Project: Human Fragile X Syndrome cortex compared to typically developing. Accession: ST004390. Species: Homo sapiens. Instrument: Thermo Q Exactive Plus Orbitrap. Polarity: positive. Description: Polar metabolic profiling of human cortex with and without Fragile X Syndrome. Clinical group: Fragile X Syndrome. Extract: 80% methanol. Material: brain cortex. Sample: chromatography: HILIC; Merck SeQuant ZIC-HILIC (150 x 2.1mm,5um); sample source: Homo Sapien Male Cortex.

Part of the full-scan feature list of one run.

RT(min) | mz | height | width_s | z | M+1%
6.70 | 70.066 | 7.8e6 | 9 | - | -
6.70 | 88.076 | 2.6e6 | 10 | - | -
6.70 | 242.115 | 1.8e6 | 22 | 1 | 10
6.75 | 152.057 | 6.8e6 | 12 | - | -
6.75 | 90.092 | 1.4e6 | 10 | 1 | 5
6.80 | 157.079 | 3.0e6 | 7 | - | -
6.80 | 215.154 | 1.6e6 | 6 | - | -
6.80 | 185.111 | 1.1e6 | 13 | - | -
6.82 | 70.066 | 1.3e7 | 10 | - | -
6.82 | 198.089 | 7.1e6 | 23 | 1 | 7
6.82 | 306.081 | 4.2e6 | 23 | 1 | 11
6.82 | 284.099 | 3.9e6 | 20 | - | -
6.82 | 241.154 | 1.9e6 | 22 | 1 | 15
6.82 | 111.092 | 1.3e6 | 17 | - | -
6.84 | 116.071 | 1.9e8 | 12 | 1 | 0
6.84 | 117.074 | 1.1e7 | 20 | 1 | 3
6.84 | 322.054 | 2.4e6 | 23 | 1 | 10
6.87 | 162.112 | 1.9e7 | 6 | - | -
6.87 | 136.076 | 5.4e6 | 7 | - | -
6.87 | 165.055 | 4.3e6 | 7 | - | -
6.87 | 147.044 | 1.0e6 | 7 | - | -
6.89 | 206.102 | 1.8e6 | 30 | - | -
6.89 | 71.069 | 1.1e6 | 19 | - | -
6.92 | 116.067 | 1.3e6 | 19 | - | -
6.99 | 91.055 | 1.8e6 | 20 | 1 | 9
7.01 | 182.081 | 2.4e7 | 17 | 1 | 10
7.01 | 136.076 | 9.9e6 | 13 | 1 | 8
7.01 | 123.044 | 3.7e6 | 17 | 1 | 7
7.01 | 163.053 | 2.6e6 | 17 | 1 | 7
7.01 | 119.049 | 2.6e6 | 17 | 1 | 10
7.01 | 229.154 | 2.3e6 | 19 | 1 | 12
7.01 | 147.044 | 2.0e6 | 16 | 1 | 10
7.01 | 119.086 | 6.8e5 | 7 | - | -
7.04 | 162.112 | 7.8e7 | 9 | - | -
7.04 | 165.055 | 8.1e6 | 12 | 1 | 10
7.04 | 146.118 | 3.6e6 | 9 | - | -
7.04 | 213.098 | 1.5e6 | 123 | 1 | 8
7.04 | 95.050 | 7.7e5 | 19 | - | -
7.06 | 215.154 | 8.4e5 | 6 | - | -
7.09 | 163.053 | 2.4e6 | 14 | 1 | 8
